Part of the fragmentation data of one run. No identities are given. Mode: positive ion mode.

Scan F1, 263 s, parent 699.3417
{"mz": [539.3029,538.3046,537.3043,421.1316,365.1035,359.1690,358.6658,358.1652,347.0963,321.0473,311.0626,293.0529,277.1383,237.0640,228.0581,156.0362],
 "intensity": [71,253,1000,90,211,90,317,605,78,61,56,54,233,64,101,68]}

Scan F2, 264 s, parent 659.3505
{"mz": [479.2963,336.2628,335.2592,261.2213,243.2086,201.0749,183.0648,173.1315,149.1317,135.1180,127.0374,123.1148,121.0996,119.0847,97.0265,95.0835,93.0674,85.0265],
 "intensity": [105,174,1000,341,126,98,123,76,86,82,193,76,126,96,215,89,90,98]}

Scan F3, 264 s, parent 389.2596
{"mz": [353.2477,335.2366,325.2519,307.2406,243.1380,213.1629,211.1481,201.1635,199.1467,197.1319,185.1298,161.1309,159.1155,157.0997,147.1153,145.1005,133.0998,119.0839],
 "intensity": [271,215,837,348,147,376,301,147,477,269,150,259,157,143,1000,401,172,194]}

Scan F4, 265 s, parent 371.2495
{"mz": [325.2540,269.2673,268.2626,225.1609,213.1612,211.1482,199.1481,197.1375,185.1348,161.1333,159.1144,157.0978,149.0971,147.1154,145.0991,133.0999,119.0837,107.0826],
 "intensity": [162,233,1000,82,85,142,155,78,86,117,119,111,85,397,226,114,102,86]}

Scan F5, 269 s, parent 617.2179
{"mz": [599.2183,557.2066,540.0070,393.9655,391.2157,375.0301,335.1872,331.9541,317.1790,302.9803,301.9936,300.9904,282.9793,264.9659,246.9544,219.0165,201.0066,182.9945],
 "intensity": [118,123,370,112,173,115,368,101,565,112,116,864,1000,380,115,120,264,120]}

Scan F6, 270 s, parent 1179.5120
{"mz": [1066.8337,945.7155,675.3676,619.2446,617.2626,617.2247,603.2698,602.2596,601.2608,601.2063,583.2537,376.2567,375.2503,335.2671,274.0853,173.0761,155.0685,131.0844],
 "intensity": [53,51,54,83,68,83,108,172,670,55,107,252,1000,54,63,109,109,53]}

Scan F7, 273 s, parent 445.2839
{"mz": [428.2846,427.2849,409.2732,391.2605,331.2271,311.2009,301.1787,283.1698,265.1559,245.1547,227.1431,197.1313,185.1312,183.1173,173.0953,165.1256,161.0957,121.0639],
 "intensity": [354,1000,622,255,444,240,418,280,210,236,426,238,199,231,281,261,190,208]}

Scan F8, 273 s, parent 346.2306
{"mz": [293.0493,201.1656,181.0633,177.0888,173.0576,163.0741,161.1422,149.0598,123.0424,108.0861,107.0484,93.0697],
 "intensity": [49,50,49,56,65,138,55,123,1000,48,90,46]}

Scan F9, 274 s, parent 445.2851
{"mz": [428.2864,427.2840,409.2736,391.2625,331.2262,311.1990,301.1802,283.1685,265.1596,245.1531,227.1419,185.1320,181.1210,173.0958,165.1265,163.1106,121.0636,109.0634],
 "intensity": [296,1000,606,224,281,226,298,210,276,215,307,217,205,328,240,201,244,201]}

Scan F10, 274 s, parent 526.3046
{"mz": [373.2659,356.2640,355.2624,337.2530,319.2417,310.2617,309.2568,245.1529,227.1799,215.1778,213.1638,201.1646,199.1468,161.1306,159.1140,149.1317,147.1158,145.1009],
 "intensity": [78,110,433,267,87,282,1000,87,114,124,122,155,150,73,76,176,73,362]}

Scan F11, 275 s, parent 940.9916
{"mz": [561.3176,434.1638,410.2374,305.1055,299.1425,298.1412,269.1614,242.1833,209.0923,188.1099,187.1074,187.0382,181.0985,136.0740,132.0801,129.1013,120.0780,84.0801],
 "intensity": [47,38,42,35,41,68,34,83,135,71,1000,37,34,38,35,142,56,39]}

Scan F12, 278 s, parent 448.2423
{"mz": [414.3102,413.3060,402.2451,388.2309,342.2242,287.1984,189.1633,175.1440,159.1151,157.1017,145.0999,143.0851,135.1158,132.0095,119.0839,116.0695,105.0670,86.0021],
 "intensity": [236,679,219,320,175,426,326,179,361,296,337,291,179,1000,230,201,219,173]}

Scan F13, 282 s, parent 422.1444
{"mz": [344.1781,343.1701,342.1594,328.1425,300.1129,285.1575,284.1550,282.1420,271.1446,270.1395,257.1313,256.1262,242.1097,241.1008,201.0820],
 "intensity": [105,30,104,31,37,53,241,48,174,1000,33,101,92,20,45]}

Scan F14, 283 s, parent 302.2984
{"mz": [285.2964,284.2958,232.0921,221.0966,189.8956,106.0830,88.0733],
 "intensity": [621,1000,311,289,286,610,289]}

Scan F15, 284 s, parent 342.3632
{"mz": [294.2791,222.0983,221.1167,202.2143,187.2228,186.2217,184.2029,97.0998],
 "intensity": [187,156,161,995,239,1000,222,130]}

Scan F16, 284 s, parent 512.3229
{"mz": [427.6816,366.2768,329.2696,194.0785,185.0766,184.0725,177.0937,165.0969,155.0781,151.0770,144.0773,117.0551,104.1065],
 "intensity": [29,26,52,25,94,1000,29,30,26,50,60,32,206]}

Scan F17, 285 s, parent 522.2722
{"mz": [350.2679,338.2769,337.2740,263.2350,184.0737,173.0201,161.1301,151.1127,149.1298,147.1149,135.1188,133.1020,123.1166,121.1009,109.1018,107.0852,97.1007,91.0535],
 "intensity": [84,255,1000,90,104,84,48,73,47,49,40,54,39,65,44,63,48,72]}

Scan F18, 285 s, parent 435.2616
{"mz": [377.2597,375.2519,357.2404,334.2509,333.2340,295.1522,253.2020,229.1936,215.1826,205.0945,178.1004,171.1173,161.1320,151.1048,147.1160,147.0434,137.1351,119.0846],
 "intensity": [387,490,580,467,1000,480,363,310,487,303,350,437,620,327,333,427,420,330]}

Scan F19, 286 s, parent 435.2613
{"mz": [399.3392,383.3297,376.2545,375.2436,357.2799,357.2351,333.2386,295.1524,253.1918,228.9777,215.1800,213.1666,201.1684,195.1401,137.0554,135.1152,109.0998,107.0746],
 "intensity": [149,256,288,424,158,282,1000,553,195,153,237,268,170,161,227,172,336,285]}

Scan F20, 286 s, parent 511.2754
{"mz": [467.2635,449.2580,431.2489,415.2850,413.2466,385.3346,333.2383,322.3137,263.1630,203.0527,191.1122,184.0775,165.0884,151.0754,144.0791,131.0041,126.0176,104.1068],
 "intensity": [295,622,477,226,167,220,195,547,217,297,205,610,183,1000,506,195,177,232]}

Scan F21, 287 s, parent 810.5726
{"mz": [810.5807,434.2923,433.2981,417.2873,416.2843,415.2808,255.2108],
 "intensity": [182,30,28,73,329,1000,29]}

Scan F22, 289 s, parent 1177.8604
{"mz": [786.5965,785.5925,376.2921,375.2895,359.2845,358.2816,357.2781,339.2685],
 "intensity": [32,70,35,146,29,242,1000,60]}

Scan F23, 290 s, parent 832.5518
{"mz": [443.2726,442.2790,441.2797,440.2766,438.1965,437.1903,423.2675,422.2652,401.3415,379.2232,357.2791,301.2649,300.2605,299.2571,268.2625,229.0462,216.0622,155.0092],
 "intensity": [25,30,116,666,22,44,46,246,21,81,62,24,157,1000,65,52,54,87]}

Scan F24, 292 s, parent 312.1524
{"mz": [228.0710,227.0702,200.0735,199.0742,198.0630,197.0588,170.0680,169.0640,161.0576,159.0419,151.0966,142.0737,141.0686,138.0895,131.0484,115.0529,112.0752,103.0531],
 "intensity": [67,304,27,206,60,308,141,1000,48,50,23,86,867,51,155,39,34,55]}

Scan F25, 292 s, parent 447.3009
{"mz": [430.3031,429.3009,412.2918,411.2884,316.2315,315.2303,297.2204,279.2115,255.2117,209.1319,187.1478,173.1314,171.1151,159.1150,147.1166,145.1011,133.0996,105.0680],
 "intensity": [165,707,214,667,204,1000,538,239,133,141,486,385,138,270,147,205,353,176]}

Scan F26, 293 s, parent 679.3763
{"mz": [622.0402,338.2768,337.2741,264.2379,263.2365,246.2267,245.2265,217.1957,189.1625,175.1466,163.1472,161.1286,151.1462,137.1295,133.0995,123.1153,121.1011,109.0981],
 "intensity": [54,71,586,146,1000,109,553,56,65,140,111,93,55,76,56,93,79,51]}

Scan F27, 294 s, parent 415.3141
{"mz": [415.3187,413.2684,398.3165,397.3098,289.2166,255.2089,241.1923,227.1821,215.1766,213.1588,199.1432,173.1324,171.1159,159.1165,145.0986,133.1010,107.0827,105.0681],
 "intensity": [264,194,195,1000,150,371,122,178,242,269,125,202,144,343,286,254,211,152]}

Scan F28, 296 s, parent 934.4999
{"mz": [737.3674,598.3062,597.3044,499.2905,485.2268,484.2231,456.2267,371.1363,343.1437,316.1462,274.0886,242.1878,209.0941,188.1076,187.1068,171.1141,143.1174,129.0997],
 "intensity": [128,100,272,93,163,521,200,509,135,79,178,81,133,100,1000,119,109,137]}

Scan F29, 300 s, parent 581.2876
{"mz": [338.2763,337.2760,264.2407,263.2372,246.2300,245.2265,175.1487,165.0925,161.1304,149.1324,147.1156,137.1326,135.1139,123.1147,121.1011,109.0994,107.0841,95.0815],
 "intensity": [72,326,159,1000,164,527,104,106,126,114,76,128,67,127,149,106,92,87]}

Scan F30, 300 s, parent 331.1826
{"mz": [286.1885,285.1844,268.1768,267.1735,245.1544,243.1389,229.1230,226.1324,225.1265,217.1219,216.1107,215.1064,205.1216,203.1069,197.0952,191.1065,183.0790,173.0600],
 "intensity": [93,502,98,324,88,276,182,96,376,91,140,1000,140,141,263,230,104,171]}

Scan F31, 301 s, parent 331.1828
{"mz": [286.1884,285.1845,268.1757,267.1732,243.1368,242.1304,229.1207,225.1268,217.1205,216.1100,215.1059,205.1213,203.1070,197.0950,191.1058,187.0744,183.0793,173.0589],
 "intensity": [74,458,79,334,259,71,171,316,111,152,1000,82,107,247,239,88,77,195]}

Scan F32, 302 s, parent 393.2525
{"mz": [372.1902,371.1808,354.1775,353.1720,308.1710,307.1658,286.1850,285.1841,267.1742,237.0840,225.1251,215.1060,211.1089,205.1186,191.1044,174.0605,157.0957,149.0214],
 "intensity": [34,85,215,1000,76,530,38,187,63,34,47,65,48,44,59,50,39,55]}

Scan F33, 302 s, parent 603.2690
{"mz": [584.3640,505.3226,499.2191,480.1214,469.3046,378.2706,377.2657,341.0527,271.1122,263.2316,249.0008,243.1401,230.9997,214.0540,119.0859,105.0558],
 "intensity": [79,48,66,59,51,243,1000,221,52,64,145,72,103,65,47,55]}

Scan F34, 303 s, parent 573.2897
{"mz": [335.0762,315.2794,314.2767,313.2730,261.0373,239.2354,184.0700,173.0204,155.0104,98.9818],
 "intensity": [23,25,210,1000,33,37,25,32,148,34]}

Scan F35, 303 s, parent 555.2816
{"mz": [539.4254,519.3036,393.2528,317.0617,314.2756,313.2726,243.0247,239.2349,235.1316,184.0710,179.1459,172.0787,163.0756,157.0145,156.0118,155.0096,109.0971,98.9831],
 "intensity": [22,22,36,49,77,315,29,79,22,35,27,29,25,23,77,1000,22,194]}

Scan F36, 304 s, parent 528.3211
{"mz": [493.3135,492.3105,340.2708,339.2683,321.2571,236.0909,229.1932,229.1583,218.0807,215.1785,211.1478,201.1628,187.1485,175.1470,161.1317,154.0492,147.1150,135.1153],
 "intensity": [302,1000,130,506,242,388,107,183,145,272,129,132,116,116,147,107,124,158]}

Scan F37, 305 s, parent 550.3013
{"mz": [548.2672,534.3071,533.3071,532.3035,532.2162,520.2778,515.3123,514.2921,494.0075,492.3241,492.2940,321.2523,317.2129,301.1122,240.0998,184.0811,136.0419,109.1000],
 "intensity": [118,154,339,1000,48,48,70,116,60,60,55,50,47,47,70,83,48,56]}

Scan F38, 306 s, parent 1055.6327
{"mz": [566.3201,531.2635,529.3372,528.3323,511.3311,510.3215,510.2511,509.3003,494.3202,493.3144,492.3105,345.1971,344.1808,339.2690,321.2622,184.0726,161.1329,104.1070],
 "intensity": [25,20,76,251,58,316,27,22,70,310,1000,26,23,132,25,49,21,46]}

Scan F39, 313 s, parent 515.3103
{"mz": [335.2614,262.2250,261.2192,243.2106,187.1474,184.0736,173.1334,163.1477,159.1169,149.1306,145.1007,135.1136,133.0995,123.1153,121.0993,119.0833,95.0830,93.0677],
 "intensity": [184,147,1000,266,204,297,155,237,167,302,184,180,167,114,321,106,192,111]}

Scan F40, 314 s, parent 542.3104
{"mz": [502.3289,485.2556,484.2512,483.2468,473.1974,439.2241,338.2793,337.2729,337.2042,184.0726,176.9927,146.9803,104.1050,86.0939],
 "intensity": [30,39,265,1000,30,35,47,151,33,170,25,257,255,33]}

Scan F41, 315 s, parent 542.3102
{"mz": [526.3303,485.2546,484.2508,483.2477,439.2214,338.2784,337.2736,258.1098,185.0760,184.0724,146.9809,124.9983,105.1088,104.1052,86.0939],
 "intensity": [29,37,220,854,22,28,119,26,40,1000,205,54,23,384,28]}

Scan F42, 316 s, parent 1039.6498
{"mz": [542.3212,522.3431,521.3421,520.3391,502.3305,184.0725,104.1053],
 "intensity": [26,36,260,1000,58,261,112]}

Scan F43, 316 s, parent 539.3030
{"mz": [537.3054,502.3308,484.2509,483.2479,483.1846,473.1995,455.1873,439.2187,337.2725,337.2039,184.0722,146.9807,104.1053,86.0942],
 "intensity": [42,63,49,1000,36,61,21,25,169,43,107,166,322,32]}

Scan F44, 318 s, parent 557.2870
{"mz": [331.2837,315.2807,314.2768,313.2727,258.2498,257.2458,240.2404,239.2359,221.2242,191.0018,184.0710,165.1635,137.1318,123.1122,111.1137,109.0990,109.0276,95.0836],
 "intensity": [31,24,237,1000,47,162,117,600,57,51,54,22,41,32,23,80,24,82]}

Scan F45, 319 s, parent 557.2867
{"mz": [315.2822,314.2760,313.2729,258.2494,257.2476,240.2393,239.2361,221.2242,190.9989,137.1316,127.0366,123.1160,109.0993,97.1003,95.0839],
 "intensity": [24,223,1000,28,153,84,550,52,45,41,22,69,125,26,85]}

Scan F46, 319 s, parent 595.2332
{"mz": [535.2285,467.2036,387.2455,375.0273,369.2296,357.0176,339.2884,332.2118,331.2142,313.2019,301.9960,300.9887,282.9795,264.9702,246.9809,242.9797,201.0049,182.9967],
 "intensity": [160,122,149,235,249,133,148,111,671,267,129,1000,984,372,116,109,229,165]}

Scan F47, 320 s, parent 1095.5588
{"mz": [541.2900,540.2919,539.2881,313.2734,257.2459,240.2395,239.2367,209.0118,190.9999],
 "intensity": [71,272,1000,124,38,46,327,50,51]}

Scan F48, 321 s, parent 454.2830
{"mz": [315.2837,314.2774,313.2728,282.2793,258.2485,257.2486,239.2361,221.2252,203.1782,175.1122,155.0092,137.0575,135.1141,135.0815,123.1169,109.0993,98.9812,95.0824],
 "intensity": [23,213,1000,78,25,114,22,27,24,21,51,20,27,29,21,34,21,62]}

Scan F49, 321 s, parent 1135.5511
{"mz": [581.2801,580.2823,579.2814,561.2626,355.2706,354.2689,353.2658,341.0511,313.2732,249.0051,239.2394,230.9927],
 "intensity": [92,238,1000,31,26,174,862,51,26,55,31,53]}

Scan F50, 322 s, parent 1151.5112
{"mz": [925.5302,821.2609,615.2615,613.2551,597.2491,596.2526,595.2446,595.1256,579.2855,539.2906],
 "intensity": [24,21,23,122,82,222,1000,26,22,24]}

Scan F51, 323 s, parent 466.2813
{"mz": [429.3709,335.2679,326.2747,325.2722,313.2764,294.2810,205.1212,191.1075,187.1440,155.0139,152.0757,151.0728,149.1306,135.1157,123.1172,109.0976,98.9809,95.0833],
 "intensity": [74,73,142,1000,81,258,147,267,76,83,111,176,87,70,68,77,101,119]}

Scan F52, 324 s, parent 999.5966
{"mz": [481.2939,455.3120,454.3005,453.3039,438.3111,437.3035,435.2882,419.2916,409.3060,391.2970,235.1342,203.1792,201.1625,191.1795,191.1418,189.1615,187.1477,173.1316],
 "intensity": [388,478,161,271,373,1000,304,319,193,310,688,273,468,245,185,230,424,245]}

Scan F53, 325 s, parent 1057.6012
{"mz": [601.2617,595.2513,579.3107,579.2737,520.3332,502.3565,501.3546,499.3335,498.3488,497.3402,496.3365,341.2252,313.2696,186.0762,185.0736,184.0725,166.0818,130.0661],
 "intensity": [117,100,60,51,48,68,71,76,91,212,188,52,84,47,99,1000,49,50]}

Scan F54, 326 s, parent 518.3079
{"mz": [502.3285,460.2520,459.2476,337.2691,314.2758,313.2735,258.1056,240.0903,185.0750,184.0722,146.9803,124.9982,104.1057,86.0940],
 "intensity": [44,39,172,22,76,374,38,30,45,1000,306,70,168,24]}

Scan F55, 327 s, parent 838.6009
{"mz": [836.6735,821.6110,820.6068,695.4836,398.3373,381.3151,273.2140,261.2194,256.2079,255.2103,255.1736,184.0748,161.1326,159.1167,147.1154,135.1146,114.0913,104.1056],
 "intensity": [96,143,204,89,58,62,57,161,122,1000,79,150,316,102,152,70,210,58]}

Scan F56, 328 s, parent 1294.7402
{"mz": [839.6339,838.6163,423.2742,417.3477,416.3526,399.3417,398.3421,273.2188,261.2205,255.2130,253.1935,184.0729,163.0558,155.0689,145.0456,133.0658,109.0983,105.1096],
 "intensity": [179,246,214,135,1000,151,224,347,180,548,129,173,154,241,248,133,140,140]}

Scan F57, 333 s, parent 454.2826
{"mz": [315.2788,314.2770,313.2726,283.2814,282.2788,239.2350,155.0092,95.0849],
 "intensity": [27,186,1000,26,195,25,31,23]}

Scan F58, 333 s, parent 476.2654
{"mz": [476.2671,467.2050,449.1991,434.2328,433.2316,433.1728,415.2214,353.2657,326.9527,314.2756,313.2715,308.9498,195.0037,166.0946,165.0889,149.1284,137.0967,120.9660],
 "intensity": [86,49,128,259,1000,48,175,50,43,142,395,94,294,106,541,44,53,55]}

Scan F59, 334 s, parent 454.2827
{"mz": [314.2767,313.2728,283.2813,282.2779,239.2356,155.0092,109.0999,98.9828],
 "intensity": [201,1000,39,185,34,49,22,20]}

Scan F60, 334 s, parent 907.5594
{"mz": [456.2990,455.2949,454.2927,437.2869,436.2814,393.2387,314.2762,313.2728,282.2782,216.0621,155.0094],
 "intensity": [22,141,679,37,209,96,187,1000,51,61,25]}

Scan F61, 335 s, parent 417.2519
{"mz": [331.1619,315.2283,296.1658,281.1216,269.1277,268.1289,255.2074,215.9568,215.1748,213.9562,194.9740,188.9230,176.1198,173.1338,157.0994,156.0746,109.0971,107.0853],
 "intensity": [210,1000,367,186,192,224,345,392,259,626,226,194,218,312,288,251,416,241]}

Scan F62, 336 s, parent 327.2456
{"mz": [201.1273,135.0419,133.0980,123.1152,121.0990,119.0845,111.0727,109.0987,109.0699,108.0875,107.0854,105.0672,95.0836,93.0680,91.0521,81.0693,79.0507,77.0330],
 "intensity": [81,176,217,142,469,121,84,597,81,98,601,397,1000,871,608,288,169,82]}

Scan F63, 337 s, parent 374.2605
{"mz": [302.1873,301.1793,273.1881,252.2351,175.0774,163.0734,149.0568,145.0625,137.0581,131.0821,131.0476,124.0454,123.0424,121.0968,121.0672,119.0818,107.0470,95.0476],
 "intensity": [27,57,24,28,33,196,91,25,35,31,43,90,1000,30,34,27,40,31]}

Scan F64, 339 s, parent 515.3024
{"mz": [479.3305,478.3296,460.2476,459.2477,449.1975,415.2213,334.9590,313.2728,240.0993,216.9779,184.0718,180.9568,146.9809,104.1056],
 "intensity": [25,98,63,1000,28,25,24,293,32,34,74,21,183,399]}

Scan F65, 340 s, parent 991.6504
{"mz": [498.3444,497.3426,496.3390,478.3279,184.0723,104.1051],
 "intensity": [37,239,1000,54,235,103]}

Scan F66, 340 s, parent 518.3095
{"mz": [478.3271,461.2509,460.2505,459.2479,415.2203,314.2752,313.2735,216.9773,184.0725,146.9808,104.1051,86.0946],
 "intensity": [33,34,212,1000,29,51,260,22,47,220,338,26]}

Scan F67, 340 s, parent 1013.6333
{"mz": [520.3320,519.3236,518.3220,510.3544,496.3383,478.3271,461.2561,460.2525,459.2492,184.0705,105.1100,104.1053],
 "intensity": [29,224,1000,31,87,20,21,80,375,48,22,362]}

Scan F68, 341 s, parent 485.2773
{"mz": [315.2766,314.2778,313.2720,313.2261,257.2466,239.2360,173.0204,155.0099,109.0994,98.9815,95.0814],
 "intensity": [24,214,1000,37,21,49,84,130,21,108,21]}

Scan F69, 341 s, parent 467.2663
{"mz": [411.3620,314.2779,313.2685,204.1487,203.1420,190.1299,189.1270,184.0706,176.1160,175.1096,174.1073,163.1098,159.1166,155.0071,150.0988,149.0948,109.1008,104.1058],
 "intensity": [78,47,100,34,166,210,856,33,43,229,63,37,45,127,116,1000,44,36]}

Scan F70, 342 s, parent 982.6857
{"mz": [546.3632,520.3287,519.3245,518.3210,498.3532,497.3407,496.3401,478.3391,460.2494,459.2467,459.1935,313.2740,185.0768,184.0728,146.9795,104.1044],
 "intensity": [22,40,199,1000,55,255,868,43,72,337,25,22,45,380,21,279]}

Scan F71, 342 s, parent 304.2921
{"mz": [302.3036,246.9906,229.0757,228.9835,213.2427,212.2369,190.9607,187.1368,184.0696,172.9535,136.9283,133.1017,105.0684,95.0823,91.0526,91.0229],
 "intensity": [49,136,49,57,138,1000,161,46,47,102,87,48,134,60,623,66]}

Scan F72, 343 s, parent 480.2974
{"mz": [341.2935,340.2902,339.2892,339.2145,335.2672,308.2889,271.1667,265.2645,247.2324,237.1154,189.1275,184.0753,173.0226,166.0931,165.0898,137.0932,135.1151,109.1005],
 "intensity": [91,209,1000,45,39,101,43,53,46,60,71,97,55,89,736,51,108,71]}

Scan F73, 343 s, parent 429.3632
{"mz": [427.2914,413.3055,411.3625,280.2666,257.2309,203.1403,190.1329,189.1255,175.1107,174.1039,150.0950,149.0942,145.0579,137.0585,135.0828,125.0934,106.0476,95.0878],
 "intensity": [53,68,45,50,46,126,102,510,107,59,140,1000,127,52,47,69,81,48]}

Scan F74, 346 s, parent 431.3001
{"mz": [411.2920,397.3155,331.2196,280.2639,251.2339,233.2255,203.1465,190.1325,189.1251,173.1320,163.0700,149.1307,149.0960,146.0625,145.0599,121.0996,116.0319,106.0486],
 "intensity": [110,98,102,369,165,183,153,139,234,124,167,109,434,102,1000,100,331,177]}

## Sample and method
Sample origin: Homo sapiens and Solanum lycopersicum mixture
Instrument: maXis
Study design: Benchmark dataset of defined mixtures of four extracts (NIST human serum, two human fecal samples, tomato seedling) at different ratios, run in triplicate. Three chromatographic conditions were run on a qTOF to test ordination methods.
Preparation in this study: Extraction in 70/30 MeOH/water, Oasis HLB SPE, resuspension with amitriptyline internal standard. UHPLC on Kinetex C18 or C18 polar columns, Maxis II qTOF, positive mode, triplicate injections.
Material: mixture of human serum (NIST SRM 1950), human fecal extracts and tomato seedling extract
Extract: 70/30 methanol/water, SPE Oasis HLB
Serum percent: 20
Dataset: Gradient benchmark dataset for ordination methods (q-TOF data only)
